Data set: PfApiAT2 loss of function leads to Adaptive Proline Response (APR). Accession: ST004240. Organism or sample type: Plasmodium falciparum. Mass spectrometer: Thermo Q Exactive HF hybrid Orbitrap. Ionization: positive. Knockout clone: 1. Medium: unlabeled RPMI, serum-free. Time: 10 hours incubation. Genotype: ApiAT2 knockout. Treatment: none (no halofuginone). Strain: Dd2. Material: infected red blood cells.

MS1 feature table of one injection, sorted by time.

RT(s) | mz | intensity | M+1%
345 | 760.510 | 7.3e5 | -
345 | 317.324 | 5.0e5 | -
346 | 217.088 | 3.0e5 | -
346 | 758.494 | 2.4e5 | -
346 | 626.367 | 3.5e5 | -
346 | 349.292 | 3.4e5 | -
346 | 621.415 | 5.7e5 | 48
346 | 761.513 | 3.2e5 | -
346 | 615.179 | 1.4e6 | -
346 | 187.218 | 9.3e5 | -
346 | 711.200 | 7.5e5 | 47
346 | 86.095 | 5.0e5 | -
346 | 697.209 | 4.4e5 | -
346 | 369.083 | 2.8e5 | -
346 | 271.318 | 2.7e5 | -
347 | 684.162 | 2.6e5 | -
348 | 101.071 | 6.4e5 | -
348 | 286.310 | 6.2e5 | -
348 | 350.305 | 5.9e5 | 33
348 | 651.144 | 4.1e5 | 37
348 | 244.079 | 2.5e5 | -
348 | 359.305 | 2.6e5 | -
349 | 270.315 | 9.9e5 | -
349 | 555.292 | 2.9e5 | -
349 | 557.412 | 2.7e5 | -
349 | 83.060 | 3.6e5 | -
349 | 228.268 | 1.3e6 | 20
349 | 340.393 | 1.3e6 | 24
349 | 286.273 | 2.5e5 | -
349 | 215.088 | 2.5e5 | -
350 | 244.263 | 7.6e5 | -
350 | 214.081 | 2.8e5 | -
350 | 316.320 | 2.3e6 | -
350 | 182.985 | 1.7e6 | -
350 | 141.958 | 1.5e6 | -
350 | 131.162 | 1.3e6 | -
350 | 326.378 | 7.5e5 | 25
350 | 159.969 | 4.3e5 | -
350 | 697.209 | 3.8e5 | 35
350 | 74.096 | 2.2e6 | -
350 | 330.300 | 6.5e5 | 29
351 | 182.985 | 1.1e6 | -
351 | 141.958 | 7.9e5 | -
351 | 101.071 | 5.9e5 | -
351 | 636.422 | 5.9e5 | 30
351 | 87.055 | 3.8e5 | -
352 | 272.294 | 2.7e5 | 27
352 | 634.407 | 3.8e5 | 43
352 | 330.336 | 2.4e6 | 25
352 | 249.184 | 2.3e5 | -
352 | 302.305 | 2.3e6 | -
352 | 131.162 | 2.1e6 | -
352 | 200.237 | 1.7e6 | 13
352 | 203.220 | 1.1e6 | -
352 | 312.362 | 7.7e5 | -
352 | 593.441 | 4.3e5 | 45
353 | 284.318 | 4.0e5 | -
353 | 593.943 | 3.0e5 | -
353 | 141.958 | 5.7e5 | -
353 | 303.308 | 4.8e5 | -
353 | 152.056 | 3.2e5 | -
353 | 697.209 | 3.1e5 | -
353 | 313.365 | 2.5e5 | -
353 | 159.969 | 2.4e5 | -
353 | 285.328 | 2.3e5 | -
354 | 298.346 | 5.9e5 | 22
354 | 348.289 | 1.1e6 | -
354 | 103.956 | 1.1e6 | -
354 | 430.388 | 5.1e5 | -
354 | 105.954 | 4.8e5 | -
354 | 353.935 | 3.6e5 | -
354 | 185.934 | 3.9e5 | -
354 | 186.512 | 3.8e5 | -
355 | 121.966 | 8.8e5 | -
355 | 123.964 | 4.9e5 | -
355 | 608.392 | 8.6e5 | 43
355 | 402.393 | 7.5e5 | 30
355 | 186.208 | 5.6e5 | -
355 | 86.096 | 4.7e5 | -
355 | 130.161 | 4.2e5 | -
355 | 114.092 | 3.6e5 | -
355 | 187.218 | 9.8e5 | 17
355 | 388.253 | 7.2e5 | 21
356 | 621.415 | 9.3e5 | -
356 | 393.209 | 3.6e5 | -
356 | 624.385 | 3.3e5 | 39
356 | 74.096 | 2.2e6 | -
357 | 108.081 | 9.1e5 | 13
357 | 259.282 | 1.1e6 | -
357 | 187.218 | 1.0e6 | -
357 | 402.357 | 3.6e5 | 37
357 | 137.046 | 3.4e5 | -
357 | 435.443 | 2.7e5 | -
357 | 579.425 | 2.5e5 | -
357 | 711.200 | 2.4e5 | -
357 | 317.324 | 4.3e5 | -
357 | 231.170 | 2.5e5 | -
358 | 367.237 | 3.4e5 | -
359 | 558.318 | 1.0e6 | 29
359 | 112.051 | 2.4e6 | -
359 | 747.571 | 2.8e5 | 36
360 | 554.287 | 3.1e5 | -
360 | 216.096 | 2.5e5 | -
360 | 244.092 | 1.6e6 | 10
360 | 200.201 | 6.2e5 | -
360 | 746.568 | 5.6e5 | -
360 | 217.154 | 5.2e5 | -
360 | 556.303 | 4.5e5 | 25
360 | 369.084 | 3.1e5 | -
360 | 509.159 | 2.6e5 | -
361 | 530.287 | 2.5e6 | 25
361 | 266.074 | 1.5e6 | 10
361 | 256.299 | 9.8e5 | 22
361 | 274.274 | 7.5e5 | -
361 | 615.454 | 4.1e5 | 75
361 | 289.292 | 1.5e6 | -
361 | 130.153 | 5.2e5 | -
361 | 565.353 | 2.4e5 | -
361 | 303.140 | 9.9e5 | -
361 | 107.070 | 2.8e5 | -
362 | 147.076 | 1.8e6 | -
362 | 131.930 | 1.0e6 | -
362 | 98.512 | 9.9e5 | -
362 | 159.969 | 8.0e5 | -
362 | 113.964 | 4.6e5 | -
362 | 138.049 | 4.2e5 | -
362 | 214.079 | 3.9e5 | -
362 | 239.106 | 3.8e5 | -
362 | 118.086 | 3.0e5 | -
362 | 136.062 | 2.7e5 | -
362 | 168.065 | 2.6e5 | -
362 | 215.089 | 2.6e5 | -
362 | 250.987 | 2.5e5 | -
362 | 150.055 | 2.3e5 | -
362 | 409.409 | 8.8e5 | 27
363 | 508.303 | 4.7e5 | 30
363 | 353.222 | 5.2e5 | -
363 | 509.291 | 2.9e5 | -
363 | 80.948 | 3.2e5 | -
363 | 186.236 | 3.0e5 | -
363 | 244.103 | 5.6e5 | -
363 | 297.284 | 4.1e5 | -
364 | 172.956 | 1.8e6 | -
364 | 98.512 | 1.5e6 | -
364 | 104.107 | 1.0e6 | -
364 | 152.056 | 1.0e6 | -
364 | 110.020 | 9.6e5 | -
364 | 697.210 | 9.1e5 | 44
364 | 711.200 | 9.0e5 | 36
364 | 338.341 | 8.7e5 | -
364 | 164.092 | 8.2e5 | -
364 | 669.179 | 6.7e5 | -
364 | 174.953 | 4.5e5 | -
364 | 614.180 | 4.3e5 | -
364 | 652.150 | 3.5e5 | -
364 | 213.983 | 3.5e5 | -
364 | 230.140 | 2.2e6 | -
364 | 295.287 | 1.3e6 | -
364 | 298.310 | 1.1e6 | 25
364 | 131.156 | 5.3e5 | -
364 | 184.073 | 4.9e5 | -
364 | 651.144 | 4.7e5 | -
364 | 218.211 | 3.5e5 | -
364 | 197.173 | 2.6e5 | -
364 | 157.170 | 2.6e5 | -
364 | 351.349 | 2.4e5 | -
365 | 182.190 | 6.4e5 | -
365 | 187.218 | 4.8e5 | -
365 | 131.165 | 4.0e5 | -
365 | 204.086 | 2.6e5 | -
365 | 231.143 | 3.2e5 | -
365 | 245.186 | 2.8e5 | -
365 | 601.439 | 2.7e5 | 85
366 | 203.139 | 2.0e6 | -
366 | 146.980 | 1.6e6 | -
366 | 98.512 | 1.5e6 | -
366 | 137.046 | 1.4e6 | -
366 | 130.154 | 9.1e5 | -
366 | 186.213 | 8.4e5 | -
366 | 229.266 | 4.1e5 | -
366 | 289.248 | 2.7e5 | -
366 | 139.963 | 2.6e5 | -
366 | 186.214 | 1.2e6 | -
366 | 118.065 | 8.6e5 | -
367 | 83.060 | 5.1e5 | -
367 | 130.154 | 4.6e5 | -
367 | 288.149 | 2.6e5 | -
368 | 121.966 | 9.0e5 | -
368 | 353.935 | 3.4e5 | -
368 | 83.060 | 6.7e5 | -
368 | 250.079 | 5.3e5 | -
368 | 637.467 | 3.2e5 | 80
368 | 455.188 | 1.3e6 | 23
368 | 259.282 | 7.0e5 | -
368 | 103.956 | 6.9e5 | -
368 | 214.079 | 2.8e5 | -
368 | 123.081 | 2.7e5 | -
368 | 163.053 | 2.5e5 | -
368 | 172.956 | 2.2e6 | 3
368 | 104.107 | 2.0e6 | -
368 | 98.512 | 1.6e6 | -
368 | 131.930 | 1.4e6 | -
368 | 159.969 | 1.3e6 | -
368 | 228.098 | 1.1e6 | 9
368 | 152.056 | 1.0e6 | -
368 | 110.020 | 9.2e5 | -
368 | 113.964 | 6.7e5 | -
368 | 118.086 | 5.7e5 | -
368 | 184.986 | 5.6e5 | -
368 | 213.983 | 4.4e5 | -
368 | 239.106 | 4.4e5 | -
368 | 223.988 | 4.1e5 | -
368 | 133.927 | 3.9e5 | -
368 | 123.056 | 3.9e5 | -
368 | 136.062 | 3.8e5 | -
368 | 146.081 | 3.6e5 | -
368 | 168.065 | 3.3e5 | -
368 | 202.155 | 3.0e5 | -
368 | 150.055 | 2.9e5 | -
368 | 200.972 | 2.3e5 | -
369 | 149.940 | 4.5e5 | -
369 | 187.144 | 5.1e5 | -
369 | 105.954 | 3.1e5 | -
370 | 186.230 | 8.6e5 | -
370 | 412.984 | 3.0e5 | -
370 | 104.107 | 1.2e6 | -
370 | 98.512 | 1.1e6 | -
370 | 152.056 | 4.9e5 | -
370 | 187.218 | 3.8e5 | -
370 | 136.062 | 2.5e5 | -
371 | 214.079 | 2.8e5 | -
372 | 187.218 | 3.5e5 | -
372 | 621.415 | 2.7e5 | -
372 | 83.060 | 9.8e5 | -
372 | 432.280 | 6.4e5 | 21
372 | 159.030 | 3.9e5 | -
372 | 137.046 | 9.1e5 | -
372 | 80.948 | 4.0e5 | -
372 | 104.107 | 3.7e5 | -
372 | 272.258 | 3.5e5 | -
372 | 126.022 | 3.4e5 | -
373 | 530.324 | 4.0e5 | 28
373 | 218.211 | 3.0e5 | -
373 | 83.060 | 1.0e6 | -
373 | 144.138 | 3.8e5 | -
374 | 186.213 | 7.5e5 | -
374 | 186.215 | 7.1e5 | -
375 | 528.308 | 2.4e5 | 36
375 | 659.480 | 2.7e5 | 91
376 | 186.233 | 3.2e5 | -
376 | 502.292 | 9.5e5 | 28
376 | 300.325 | 4.3e5 | -
376 | 282.206 | 2.7e5 | -
376 | 131.162 | 1.3e6 | -
377 | 341.352 | 4.7e5 | 24
377 | 480.308 | 3.4e5 | -
377 | 152.056 | 2.8e5 | -
377 | 182.985 | 1.8e6 | -
377 | 83.060 | 1.6e6 | -
377 | 141.958 | 1.5e6 | -
377 | 137.046 | 1.0e6 | -
377 | 172.956 | 7.6e5 | -
377 | 159.969 | 6.1e5 | -
377 | 104.107 | 5.8e5 | -
377 | 184.986 | 2.8e5 | -
377 | 175.071 | 2.8e5 | -
378 | 140.143 | 4.4e5 | -
379 | 83.060 | 1.6e6 | -
379 | 187.218 | 3.3e5 | -
379 | 190.992 | 2.5e5 | -
380 | 163.133 | 1.3e6 | -
380 | 108.081 | 9.0e5 | -
380 | 482.324 | 6.8e5 | 30
380 | 131.163 | 8.3e5 | -
380 | 215.088 | 2.3e5 | -
381 | 101.071 | 1.1e6 | -
381 | 83.060 | 1.6e6 | -
381 | 214.080 | 2.9e5 | -
381 | 108.081 | 1.1e6 | -
382 | 256.090 | 2.8e5 | 20
382 | 681.493 | 2.4e5 | 72
383 | 108.081 | 1.1e6 | -
383 | 252.195 | 3.3e5 | -
383 | 230.247 | 3.1e5 | -
383 | 214.098 | 2.6e5 | -
384 | 186.213 | 6.6e5 | -
384 | 214.079 | 3.0e5 | -
384 | 101.071 | 1.2e6 | -
384 | 454.292 | 6.5e5 | 25
384 | 526.314 | 2.4e5 | 26
385 | 83.060 | 1.8e6 | -
385 | 165.113 | 1.4e6 | -
385 | 102.128 | 1.1e6 | -
385 | 146.154 | 8.6e5 | -
385 | 131.162 | 8.3e5 | -
385 | 186.215 | 7.5e5 | -
385 | 186.230 | 6.3e5 | -
385 | 181.025 | 3.7e5 | -
385 | 187.218 | 2.9e5 | -
385 | 282.206 | 2.8e5 | -
386 | 83.060 | 1.7e6 | -
386 | 476.306 | 5.0e5 | 19
386 | 616.175 | 2.4e6 | 37
386 | 407.412 | 7.1e5 | 28
386 | 338.341 | 4.0e5 | -
386 | 111.092 | 2.4e5 | -
387 | 137.046 | 1.0e6 | -
387 | 711.200 | 4.3e5 | -
387 | 80.948 | 4.0e5 | -
387 | 152.056 | 3.3e5 | -
387 | 142.122 | 2.5e5 | -
387 | 175.071 | 2.4e5 | -
387 | 651.144 | 2.3e5 | -
387 | 147.076 | 1.6e6 | -
387 | 101.071 | 1.6e6 | -
387 | 182.985 | 1.2e6 | 4
387 | 141.958 | 1.1e6 | -
387 | 104.107 | 8.7e5 | 7
387 | 172.956 | 5.3e5 | -
387 | 159.969 | 3.9e5 | -
387 | 131.930 | 3.4e5 | -
387 | 239.106 | 2.7e5 | -
388 | 285.289 | 3.7e5 | 28
388 | 186.230 | 6.0e5 | -
388 | 101.071 | 1.9e6 | -
388 | 83.060 | 1.7e6 | -
389 | 385.378 | 7.3e5 | 31
389 | 270.105 | 4.0e5 | 16
389 | 146.154 | 8.7e5 | 9
389 | 170.081 | 4.3e5 | -
389 | 181.026 | 3.1e5 | -
390 | 146.165 | 1.3e6 | -
390 | 125.107 | 5.2e5 | -
390 | 310.035 | 2.8e5 | -
390 | 101.071 | 2.1e6 | -
390 | 83.060 | 1.7e6 | 6
390 | 125.090 | 4.8e5 | -
390 | 116.107 | 3.1e5 | -
391 | 101.071 | 2.2e6 | -
391 | 163.133 | 1.3e6 | -
391 | 108.081 | 9.3e5 | -
391 | 171.149 | 8.9e5 | -
391 | 369.084 | 7.1e5 | -
391 | 186.214 | 6.6e5 | -
391 | 156.138 | 6.3e5 | 13
391 | 186.230 | 5.8e5 | -
391 | 247.166 | 5.2e5 | -
391 | 242.247 | 4.0e5 | -
392 | 118.065 | 7.5e5 | -
392 | 100.112 | 2.8e5 | -
392 | 214.080 | 2.9e5 | -
393 | 186.232 | 3.6e5 | -
393 | 144.982 | 1.3e6 | -
394 | 792.588 | 1.4e6 | 42
394 | 147.076 | 1.2e6 | -
394 | 780.632 | 3.9e5 | 53
394 | 780.588 | 5.2e5 | 49
394 | 164.092 | 5.1e5 | 12
394 | 790.573 | 4.9e5 | 42
394 | 754.616 | 2.8e5 | 53
394 | 90.177 | 4.9e5 | -
394 | 89.952 | 3.1e5 | -
395 | 92.732 | 4.8e5 | -
395 | 89.840 | 2.8e5 | -
395 | 92.954 | 2.8e5 | -
395 | 92.844 | 2.4e5 | -
395 | 92.956 | 8.9e5 | -
395 | 239.175 | 2.4e5 | -
395 | 90.177 | 7.3e5 | -
395 | 90.064 | 5.4e5 | -
395 | 90.175 | 2.5e5 | -
396 | 90.065 | 1.6e6 | -
396 | 93.068 | 4.1e5 | -
396 | 764.557 | 5.2e5 | 43
396 | 778.572 | 3.2e5 | -
396 | 87.622 | 3.0e5 | -
397 | 89.729 | 2.9e5 | -
397 | 796.619 | 1.8e6 | 52
397 | 89.618 | 6.0e5 | -
397 | 87.062 | 4.6e5 | -
397 | 796.582 | 1.9e6 | 62
397 | 89.841 | 1.8e6 | -
397 | 86.951 | 1.4e6 | -
397 | 752.556 | 1.1e6 | 43
397 | 770.602 | 9.9e5 | 49
397 | 89.953 | 8.7e5 | -
397 | 89.840 | 7.7e5 | -
397 | 772.619 | 7.4e5 | 62
397 | 86.949 | 5.8e5 | -
397 | 89.951 | 3.4e5 | -
397 | 474.357 | 2.7e5 | -
397 | 114.066 | 4.0e5 | -
398 | 86.951 | 1.9e6 | -
398 | 794.567 | 1.2e6 | 50
398 | 798.597 | 9.3e5 | -
398 | 87.733 | 9.2e5 | -
398 | 87.062 | 8.9e5 | -
398 | 90.289 | 5.4e5 | -
398 | 87.733 | 3.4e5 | -
398 | 738.541 | 3.2e5 | 47
